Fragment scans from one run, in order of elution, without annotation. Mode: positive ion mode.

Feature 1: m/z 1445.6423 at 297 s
50-100%: 1445.6232 | 4-15%: 226.9444; 392.3008; 421.3282; 534.2239; 543.3387; 622.3109; 641.3816; 643.3489; 687.3244; 689.2721; 884.4510; 989.7721; 1025.3965

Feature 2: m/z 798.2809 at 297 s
50-100%: 677.1783; 678.1829 | 15-50%: 617.1216; 618.1269; 659.1671; 660.1719 | 4-15%: 601.1025; 661.1729; 676.1646; 679.1854; 794.4713; 795.4858; 795.5427; 796.5446

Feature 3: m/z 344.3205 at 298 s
50-100%: 106.0856 | 15-50%: 283.2610; 326.3051; 327.3083; 342.2050 | 4-15%: 108.0853; 116.0676; 151.0731; 213.1640; 218.1474; 239.2365; 271.1703; 287.9201; 327.1929

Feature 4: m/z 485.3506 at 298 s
50-100%: 117.0560; 158.1080; 232.1097; 359.2119; 419.1765; 442.1995; 444.2904; 483.3037; 483.3788 | 15-50%: 173.1083; 194.1170; 338.7225; 410.2290; 443.1584

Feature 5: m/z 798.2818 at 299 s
50-100%: 617.1229; 677.1822 | 15-50%: 313.2764; 349.1943; 618.1261; 659.1679; 678.1816; 795.4255; 795.4694; 795.4802; 795.5023; 796.5020 | 4-15%: 469.2765; 794.5360

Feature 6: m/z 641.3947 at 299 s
50-100%: 641.3880 | 15-50%: 469.2715; 639.4025 | 4-15%: 119.0868; 143.0866; 176.1144; 211.2042; 285.1608; 348.2912; 413.1755; 471.2838; 477.7331; 501.3750; 627.8845

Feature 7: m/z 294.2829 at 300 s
50-100%: 294.2800 | 15-50%: 177.1275 | 4-15%: 115.0726; 117.0539; 151.1465; 189.0510; 198.1867; 207.1369; 249.0984; 252.2253; 263.1714; 264.1663; 275.1962; 291.0695

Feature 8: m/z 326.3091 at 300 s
50-100%: 294.2781 | 15-50%: 295.2802 | 4-15%: 189.1626; 326.3047 | 0-4%: 123.1132; 142.1406; 148.0732; 182.1541; 193.1726; 207.1741; 222.0450; 243.1387; 287.3175; 296.2821

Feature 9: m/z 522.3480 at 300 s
50-100%: 279.1902; 406.2889 | 15-50%: 190.0649; 260.1702; 270.3188; 273.1831; 309.1730; 355.7184; 392.2772; 407.2870; 448.2989; 455.9745; 461.1727; 519.4914

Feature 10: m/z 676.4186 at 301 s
50-100%: 348.2864 | 15-50%: 279.1987; 349.2895; 673.4150 | 4-15%: 94.0744; 239.1056; 355.2788; 357.2629; 478.2118; 572.3599; 613.3866; 667.7836; 674.3602; 674.4924

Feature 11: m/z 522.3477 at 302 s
50-100%: 522.3408 | 4-15%: 161.1053; 220.1380; 237.1481; 279.1887; 406.2903; 407.2945; 520.3398 | 0-4%: 249.1509; 287.1440; 393.2814; 461.1700; 479.1852; 519.2987

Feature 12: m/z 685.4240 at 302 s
50-100%: 313.2649; 348.2847; 429.1685; 430.1711; 497.3114; 618.4446; 682.9540; 683.4122 | 15-50%: 355.2756; 383.3237; 528.4299; 541.2951; 561.3239; 671.4197

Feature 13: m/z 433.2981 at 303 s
50-100%: 430.3215 | 15-50%: 109.0972; 137.0659; 199.0583; 226.9505; 292.1229; 356.2025; 360.2905; 398.3832; 407.2672; 409.2783; 417.3589; 431.2621; 431.3149

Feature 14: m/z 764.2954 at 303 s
50-100%: 677.1813 | 15-50%: 617.1226; 618.1236; 659.1700; 660.1704; 678.1810 | 4-15%: 508.2013; 575.1249; 587.4617; 619.1248; 677.2510; 679.1838; 693.4908; 764.2897

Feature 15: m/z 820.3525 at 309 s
50-100%: 820.3430 | 15-50%: 395.1724; 677.2734 | 4-15%: 309.1318; 396.1655; 453.1642; 494.5730; 507.2344; 557.2166; 729.2936; 815.3251; 817.4852; 818.4724; 818.5138

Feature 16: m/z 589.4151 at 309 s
50-100%: 587.3912 | 15-50%: 109.0640; 119.0824; 146.0660; 233.1235; 261.1019; 285.2381; 321.1798; 358.2113; 374.2727; 396.2493; 409.3452; 502.1907; 586.3751

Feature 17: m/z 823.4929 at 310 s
50-100%: 820.3403; 820.8421 | 15-50%: 195.0618; 281.0988; 309.1305; 367.1405; 395.1691; 453.1685; 497.3053; 539.2095; 625.2393; 821.3472; 821.4985; 821.8511

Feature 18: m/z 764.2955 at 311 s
50-100%: 617.1219; 659.1700; 677.1805 | 15-50%: 618.1282; 660.1767; 661.1746; 678.1865; 679.1818 | 4-15%: 477.2764; 602.0978; 619.1233; 631.1641; 644.1418; 663.1831

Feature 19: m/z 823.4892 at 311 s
50-100%: 820.3386; 820.8416 | 15-50%: 281.0969; 299.1084; 367.1347; 385.1445; 453.1703; 539.2098; 557.2266; 821.3434; 821.4998 | 4-15%: 195.0643; 395.1697; 711.2892

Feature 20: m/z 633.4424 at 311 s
50-100%: 284.2273; 313.2695; 630.4160; 631.4172 | 15-50%: 86.9206; 129.0702; 144.0644; 159.0027; 288.1768; 329.2150; 381.3524; 420.2710; 425.3662; 621.3804

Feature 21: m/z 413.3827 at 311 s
50-100%: 395.3662 | 15-50%: 105.0738; 147.1139; 149.1345; 161.1363; 163.1451; 197.1039; 213.1609; 215.1830; 241.1890; 277.2410; 394.3351; 395.2869; 396.3712

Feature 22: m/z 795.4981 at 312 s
50-100%: 677.1781 | 15-50%: 155.0678; 617.1205; 618.1293; 659.1680; 678.1821 | 4-15%: 345.1464; 349.2005; 587.1099; 588.1053; 644.1398; 660.1674; 676.1694; 679.1887

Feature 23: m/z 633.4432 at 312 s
50-100%: 631.4269 | 15-50%: 135.0832; 154.1637; 241.2028; 245.1414; 277.1694; 305.1992; 313.2767; 314.1870; 325.0715; 389.0201; 575.4446; 613.4825; 630.9380

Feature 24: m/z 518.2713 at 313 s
50-100%: 275.2064; 371.7434; 453.2456; 464.3123; 516.3704; 516.4689 | 15-50%: 143.0937; 197.0451; 199.1517; 399.2578; 409.7453; 473.2844; 501.2768; 516.3358

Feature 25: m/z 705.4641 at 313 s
50-100%: 313.2810; 335.1266; 430.9155; 634.4315; 701.4958 | 15-50%: 185.0576; 400.2048; 409.2579; 416.2127; 447.2431; 504.4680; 633.4225; 685.5099; 703.5117

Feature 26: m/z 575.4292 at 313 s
50-100%: 379.3938; 413.3748; 573.2913 | 15-50%: 285.2405; 348.2947; 414.3756; 415.3925; 415.4224; 558.4469; 559.4464; 560.4695; 561.4514; 572.4296; 573.3342

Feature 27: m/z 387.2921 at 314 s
50-100%: 385.1765; 385.2926 | 15-50%: 158.9976; 219.0182; 322.2734; 343.2126 | 4-15%: 158.0239; 323.2724; 325.1925; 334.2099; 351.1925; 353.8099; 359.4290; 381.3401

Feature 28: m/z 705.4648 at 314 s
50-100%: 142.9413; 145.0934; 167.1583; 235.0022; 277.1009; 313.2809; 317.3062; 392.2258; 397.2201; 467.1642; 662.2040; 701.4717; 703.4215 | 15-50%: 335.1262

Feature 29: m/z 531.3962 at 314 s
50-100%: 143.1032; 161.1304; 275.1985; 529.4182 | 15-50%: 145.1006; 155.0372; 339.1840; 384.1596; 448.2508; 515.3801; 528.3883; 529.2731; 529.3438; 529.8396

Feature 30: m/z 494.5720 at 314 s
50-100%: 494.5647 | 15-50%: 492.2989 | 4-15%: 132.0607; 133.1011; 238.8838; 255.0461; 326.3177; 328.2585; 356.2250; 442.1950; 491.2996; 491.3352; 492.2507; 492.3598

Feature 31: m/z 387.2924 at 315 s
50-100%: 385.1761; 385.2925 | 15-50%: 98.9790; 191.1393; 303.2384; 315.0768; 326.2030; 364.7770; 380.3271 | 4-15%: 151.0829; 278.3026; 293.1514; 313.1720; 385.7532

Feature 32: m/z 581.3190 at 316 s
50-100%: 581.3112 | 15-50%: 421.2345 | 4-15%: 126.1005; 350.2031; 422.2399; 436.2648; 479.2617; 494.2656; 507.2686; 546.4459; 553.2745; 578.3981; 579.3490; 579.3887

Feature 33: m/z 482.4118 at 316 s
50-100%: 283.1736 | 15-50%: 133.0869; 279.1928 | 4-15%: 120.0924; 182.0135; 190.0567; 205.1623; 284.1799; 324.2202; 371.1656; 384.3004; 425.3170; 431.2318; 440.2463

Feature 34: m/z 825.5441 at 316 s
50-100%: 825.5349 | 15-50%: 497.3056; 823.5108 | 4-15%: 385.1736; 569.2922; 821.4935; 822.4935 | 0-4%: 257.2443; 290.1942; 464.3251; 498.3087; 499.3212; 663.4734; 709.4073

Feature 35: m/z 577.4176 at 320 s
50-100%: 397.3441; 398.3495 | 15-50%: 575.4151 | 4-15%: 129.0679; 379.3364; 399.3539; 415.3479; 416.3564; 560.4628; 563.4456 | 0-4%: 145.1054; 236.1387; 412.3682; 561.5041

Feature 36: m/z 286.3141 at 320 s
50-100%: 286.3101 | 4-15%: 114.0883; 140.9590; 183.1376; 247.1179; 249.1809; 269.2399; 275.1273; 284.2907; 284.3300 | 0-4%: 105.0668; 135.0832; 217.1900; 242.1465

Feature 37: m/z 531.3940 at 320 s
50-100%: 164.9168; 211.0364; 271.1276; 313.1612; 355.2003; 364.2030; 379.1667; 385.1652; 451.2055; 463.1937; 510.2287; 512.2899; 528.2773; 529.3374

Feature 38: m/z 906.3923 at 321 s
50-100%: 906.3790 | 4-15%: 395.1675; 471.1873; 481.2168; 539.2058; 567.2354; 903.3721; 903.5669; 903.8901; 904.3814; 904.5920 | 0-4%: 309.1331; 764.3013; 811.3323

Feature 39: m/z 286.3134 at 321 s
50-100%: 284.3312 | 15-50%: 168.1454; 196.1188; 210.1066; 216.0711; 226.1956; 240.9156; 247.8884; 266.1823; 268.2980; 281.1487; 284.2134; 284.2925

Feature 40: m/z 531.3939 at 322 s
50-100%: 134.0743; 166.1153; 182.0404; 270.3156; 283.2417; 305.1685; 386.1873; 402.2423; 403.2089; 407.3037; 482.2420; 491.2568; 529.3069; 529.3708

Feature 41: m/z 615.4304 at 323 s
50-100%: 613.4047 | 15-50%: 203.0524; 280.1982; 580.4591; 594.3174; 601.3592; 612.4486; 613.4670 | 4-15%: 109.1014; 136.9961; 158.9877; 194.9970; 357.2050; 562.7439

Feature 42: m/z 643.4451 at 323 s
50-100%: 161.0017; 181.0990; 395.1286; 395.3602; 641.4015 | 15-50%: 191.1034; 197.1318; 350.7208; 369.1271; 385.1764; 387.1655; 401.3763; 421.2385; 544.4297

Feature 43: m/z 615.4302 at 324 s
50-100%: 613.4052; 615.4218 | 4-15%: 141.0889; 172.0337; 221.0761; 225.1609; 275.2363; 279.1937; 330.2630; 357.1978; 370.0414; 385.2176; 496.4003; 612.4106

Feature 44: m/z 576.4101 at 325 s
50-100%: 299.2021; 397.3425; 558.3862 | 15-50%: 119.0839; 177.1274; 247.1711; 461.2039; 542.4445; 559.4410; 560.4656; 573.3716; 574.2801; 574.3819; 574.4254

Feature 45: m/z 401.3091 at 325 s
50-100%: 399.3066 | 15-50%: 401.3055 | 0-4%: 399.2427

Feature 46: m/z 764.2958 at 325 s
50-100%: 677.1797 | 15-50%: 617.1219; 659.1683; 678.1829; 679.1854 | 4-15%: 313.2770; 618.1221; 619.1283; 645.1496; 660.1660; 661.1721; 761.5190; 764.2873 | 0-4%: 762.5030

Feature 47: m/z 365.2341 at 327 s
50-100%: 365.2298 | 15-50%: 279.1915; 321.2026 | 4-15%: 261.1844; 280.1983; 322.2054 | 0-4%: 157.1007; 221.0021; 312.6859; 322.2756; 342.1801; 346.0955; 362.8293; 363.2540

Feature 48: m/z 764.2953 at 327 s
50-100%: 677.1795 | 15-50%: 617.1278; 659.1711; 660.1741; 678.1818; 764.2946 | 4-15%: 341.1884; 544.9637; 618.1259; 619.1288; 620.1506; 631.1766; 644.1418; 645.1519

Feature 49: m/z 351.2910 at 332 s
50-100%: 313.2926; 331.3043 | 15-50%: 135.1156; 295.2787; 332.3069; 349.2709; 349.3111 | 4-15%: 99.0763; 153.1107; 293.2671; 317.1786; 323.7773; 332.2154; 333.2126

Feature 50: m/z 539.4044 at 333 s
50-100%: 507.3694 | 15-50%: 163.1087; 292.2579; 301.2041; 303.2005; 309.2892; 508.3734; 509.3671; 536.6081 | 4-15%: 284.1806; 285.1811; 410.2648; 510.3725; 537.3405

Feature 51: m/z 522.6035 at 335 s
50-100%: 145.1028; 237.0084; 270.3110; 297.2372; 313.2771; 385.1789; 508.3865 | 15-50%: 184.1299; 190.0728; 215.1440; 386.6913; 462.2897; 519.2910; 520.3197

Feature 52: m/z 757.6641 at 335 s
50-100%: 285.2385; 365.2243; 577.4338; 608.3514; 677.3925; 755.4310 | 15-50%: 343.2204; 433.3065; 460.2550; 469.2827; 610.3922; 745.3870; 753.4874; 754.5104

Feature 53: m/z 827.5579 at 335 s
50-100%: 825.5302; 827.5466 | 15-50%: 151.1120; 285.2426; 338.2094; 395.3669; 470.2763; 498.3072; 571.3063; 823.4971; 824.5198 | 4-15%: 415.3031; 469.2750; 726.5487

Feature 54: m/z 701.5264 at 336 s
50-100%: 701.5161 | 4-15%: 395.3645; 699.4254; 699.4824 | 0-4%: 325.7141; 365.2255; 396.3995; 405.2275; 430.9050; 519.3777; 605.6520; 683.4946; 698.3781; 698.4802

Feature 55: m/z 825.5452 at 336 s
50-100%: 366.2283; 395.3683; 497.3074; 498.3237; 822.5026; 823.5244 | 15-50%: 179.1436; 380.2492; 469.2755; 512.7584; 571.3119; 597.3094; 755.4252; 821.4909

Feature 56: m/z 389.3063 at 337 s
50-100%: 389.3007 | 4-15%: 109.1014; 148.9911; 159.1097; 195.8317; 200.0093; 242.1434; 253.1711; 277.1084; 334.7160; 337.1893; 354.2220; 359.2750; 381.4610

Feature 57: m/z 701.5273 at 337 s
50-100%: 406.7414; 699.4251 | 15-50%: 151.1049; 162.1046; 227.1604; 243.9412; 252.0229; 341.6998; 405.7184; 420.3142; 631.4158; 633.4411; 669.4857; 697.4887

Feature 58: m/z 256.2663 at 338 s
50-100%: 116.1061; 116.9677; 123.1162; 137.0893; 141.1599; 145.1366; 171.0275; 181.1574; 194.1503; 197.1328; 203.1403; 207.1741; 237.1889; 254.2459

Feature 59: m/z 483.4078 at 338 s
50-100%: 483.4029 | 4-15%: 181.0829; 234.1488; 260.0899; 281.1452; 371.0569; 412.3036; 440.4225; 455.4773; 464.2481; 480.5055; 481.2992; 481.3537; 481.4035

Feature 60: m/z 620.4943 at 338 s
50-100%: 174.1311; 408.7106; 415.3240; 455.3413; 601.3202; 601.3739; 617.4194; 618.4153; 618.4615; 618.8850 | 15-50%: 137.0991; 362.2534; 585.3895; 603.7483

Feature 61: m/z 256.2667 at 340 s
50-100%: 87.1099; 134.9560; 189.1624; 219.2110 | 15-50%: 123.0901; 123.1144; 127.1149; 130.1237; 133.1002; 133.1195; 169.0188; 171.9840; 180.1012; 240.2684

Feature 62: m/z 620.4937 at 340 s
50-100%: 617.4380; 618.4094 | 15-50%: 172.0049; 202.1316; 207.0737; 208.1061; 215.0453; 245.0322; 251.0537; 278.2891; 322.2473; 561.3093; 563.5041; 618.4588

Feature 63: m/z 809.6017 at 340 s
50-100%: 313.2713; 369.2970; 420.3018; 589.1465; 779.5031; 805.5151; 807.4892; 807.5505 | 15-50%: 316.1975; 413.1687; 452.6953; 478.2768; 585.8467; 758.4368

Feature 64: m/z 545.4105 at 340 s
50-100%: 132.0836; 169.1042; 204.0660; 208.1808; 240.0882; 275.1985; 290.1261; 317.1532; 373.1606; 379.4004; 391.2844; 499.3792; 528.5165; 543.3595

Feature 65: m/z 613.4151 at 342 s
50-100%: 221.0700; 279.1907; 296.9011; 301.1710; 302.1748; 469.3570; 551.2590; 592.3823; 610.2703; 610.4178; 610.4791; 611.2831; 611.3903 | 15-50%: 465.2816

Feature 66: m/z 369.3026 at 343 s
50-100%: 110.0973; 156.1419; 183.1158; 225.1935; 229.1473; 236.9281; 291.2185; 296.2396; 313.1644; 319.2233; 342.1700; 345.2256; 367.2271; 367.2575

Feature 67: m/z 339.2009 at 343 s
50-100%: 279.1910 | 15-50%: 103.0526; 161.1328; 187.1426; 214.9371; 250.1587; 308.3087; 309.6801; 311.7255; 320.2233; 325.3546; 327.7140; 334.7010; 337.1911

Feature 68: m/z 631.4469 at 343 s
50-100%: 631.4378 | 0-4%: 229.0686; 281.1849; 307.2246; 313.2733; 335.1245; 374.1914; 467.3732; 485.3756; 525.3760; 526.3802; 613.4736; 629.3934; 629.4286

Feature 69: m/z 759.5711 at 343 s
50-100%: 109.0971; 121.1063; 155.0718; 170.0786; 245.1411; 275.2063; 311.9961; 321.2035; 322.2424; 593.4048; 677.1790; 708.9157; 757.4600; 757.6399

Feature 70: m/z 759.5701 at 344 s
50-100%: 285.2455; 602.4474; 677.1732 | 15-50%: 221.1156; 229.1684; 264.2629; 335.2567; 474.5491; 577.4359; 579.3992; 596.9350; 755.5778; 757.3679; 757.4825

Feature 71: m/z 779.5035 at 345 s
50-100%: 285.2355; 469.2755; 551.2733 | 15-50%: 147.1213; 185.1035; 209.1121; 313.2948; 333.1988; 361.7152; 408.2435; 470.2776; 501.3476; 776.4469; 777.4768

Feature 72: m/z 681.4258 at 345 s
50-100%: 681.4186 | 15-50%: 280.2013; 353.2855; 425.1786; 497.3027; 678.4223; 679.4468 | 4-15%: 107.9712; 228.1782; 313.2687; 483.2470; 614.4084; 616.4704; 631.5697

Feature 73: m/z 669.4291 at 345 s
50-100%: 413.1783; 497.3080 | 15-50%: 127.0363; 195.0941; 313.2679; 314.1549; 380.3226; 493.7737; 498.3111; 581.3220; 641.4315; 648.4756; 667.4113; 667.4705

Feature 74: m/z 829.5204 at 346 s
50-100%: 519.2907; 551.2792 | 15-50%: 97.0647; 161.1378; 280.0680; 333.2015; 334.2014; 498.3395; 534.2510; 553.2722; 574.7852; 825.4921; 825.6683; 827.5364

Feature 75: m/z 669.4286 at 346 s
50-100%: 413.1800; 497.3016 | 15-50%: 112.0775; 117.0639; 123.1165; 195.0980; 239.2345; 253.1518; 335.1928; 389.1691; 480.2632; 499.3041; 667.4040; 667.4659

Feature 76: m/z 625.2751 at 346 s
50-100%: 313.2655; 451.2113; 493.2539; 521.2499; 522.2523; 537.2474; 538.2551; 547.2268; 623.2547; 623.3905 | 15-50%: 107.9629; 420.2265; 466.2323; 467.3742

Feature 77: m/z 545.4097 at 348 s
50-100%: 545.4031 | 4-15%: 140.0859; 213.1609; 233.1537; 237.1519; 280.2279; 350.1728; 456.1864; 477.2628; 497.3316; 501.1694; 503.2345; 536.3708; 543.4360

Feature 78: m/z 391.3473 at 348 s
50-100%: 195.1225 | 15-50%: 375.3047 | 4-15%: 139.1499; 145.0957; 151.0911; 159.1306; 186.1067; 233.1415; 337.2102; 346.1175; 350.2621; 353.2821; 368.2884; 372.6761

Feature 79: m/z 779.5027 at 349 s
50-100%: 226.9532; 469.2757; 476.3632; 519.2955; 551.2841; 552.2688; 601.4541 | 15-50%: 243.1850; 252.2629; 290.1395; 353.1250; 475.2995; 589.6632; 682.4135

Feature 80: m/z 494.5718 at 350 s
50-100%: 154.1167; 163.0206; 226.9607; 270.3235; 279.1363; 283.1757; 284.1804; 297.0796; 335.7650; 362.9239; 413.2292; 449.7563; 492.4146; 492.5849

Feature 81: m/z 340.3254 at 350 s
50-100%: 95.0866; 99.0890; 135.0461; 210.1553; 235.1089; 243.1478; 251.8237; 308.1621; 318.7329; 320.7294; 322.3033; 337.7166; 338.1710; 338.2138

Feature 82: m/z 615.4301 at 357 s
50-100%: 203.0522; 613.4042 | 15-50%: 139.0772; 203.0902; 270.3187; 312.1617; 329.2298; 331.2227; 345.3148; 373.1685; 463.8107; 583.3446; 597.4019; 612.3986

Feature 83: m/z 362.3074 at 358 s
50-100%: 272.0526; 279.1909; 286.2988; 321.2047; 329.1608 | 15-50%: 158.9927; 164.0821; 186.0228; 191.9821; 200.1473; 291.0388; 326.1705; 333.1884; 337.1748

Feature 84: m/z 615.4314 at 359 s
50-100%: 203.0502; 613.4130 | 15-50%: 105.0706; 161.1203; 296.2295; 358.2056; 359.2440; 449.1783; 451.2645; 459.7302; 544.8706; 598.4363; 613.3366; 613.4736

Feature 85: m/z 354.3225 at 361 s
50-100%: 331.3017 | 15-50%: 101.0410; 313.2911; 332.3024; 333.3037; 354.3174 | 4-15%: 163.1528; 220.9251; 241.2305; 280.1957; 295.2802; 311.2093; 314.2940; 349.3108

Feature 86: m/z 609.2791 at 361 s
50-100%: 211.0592; 531.2441; 532.2449; 550.2603; 559.2328; 560.2358; 592.2683; 607.4673 | 15-50%: 325.2974; 399.3600; 486.2233; 487.2196; 504.2477; 549.2562

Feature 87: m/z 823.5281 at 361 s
50-100%: 823.5182 | 15-50%: 497.3053; 821.4972 | 4-15%: 109.0598; 163.1299; 226.9563; 273.1170; 281.0549; 314.2820; 396.3267; 498.3672; 695.4308; 725.4420; 779.4822

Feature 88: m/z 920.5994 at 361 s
50-100%: 351.1903; 380.1907; 393.1999; 469.2701; 494.5924; 520.2350; 530.1510; 633.2617; 674.1757; 677.9705; 789.9858; 853.5223; 891.1816; 918.5518

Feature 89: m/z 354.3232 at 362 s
50-100%: 331.2993 | 15-50%: 147.0788; 279.1913; 280.1925; 295.2770; 313.2913; 314.2895; 332.3043; 349.3089 | 4-15%: 106.9706; 257.1196; 303.3040; 329.2907; 352.2468

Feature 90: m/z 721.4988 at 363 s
50-100%: 559.4335 | 15-50%: 101.0662; 195.1081; 275.2002; 283.2280; 285.2430; 560.4411; 561.4382; 717.4749; 717.5289; 717.6235; 719.4237; 719.5112; 719.6046

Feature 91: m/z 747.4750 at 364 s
50-100%: 137.1218; 158.9752; 163.1147; 225.1369; 226.9563; 246.1786; 261.0664; 261.1854; 266.1430; 303.2381; 646.4319; 690.3069; 744.4875; 745.4734

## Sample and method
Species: Cyanobacteria
Mass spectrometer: maXis
Study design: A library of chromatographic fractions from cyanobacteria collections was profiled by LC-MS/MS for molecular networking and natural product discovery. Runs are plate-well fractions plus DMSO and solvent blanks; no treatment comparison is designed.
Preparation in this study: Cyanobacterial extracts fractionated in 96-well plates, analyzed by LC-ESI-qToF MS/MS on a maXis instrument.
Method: LC-ESI-qToF MS/MS, maXis
Data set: Cyanobacteria
Accession: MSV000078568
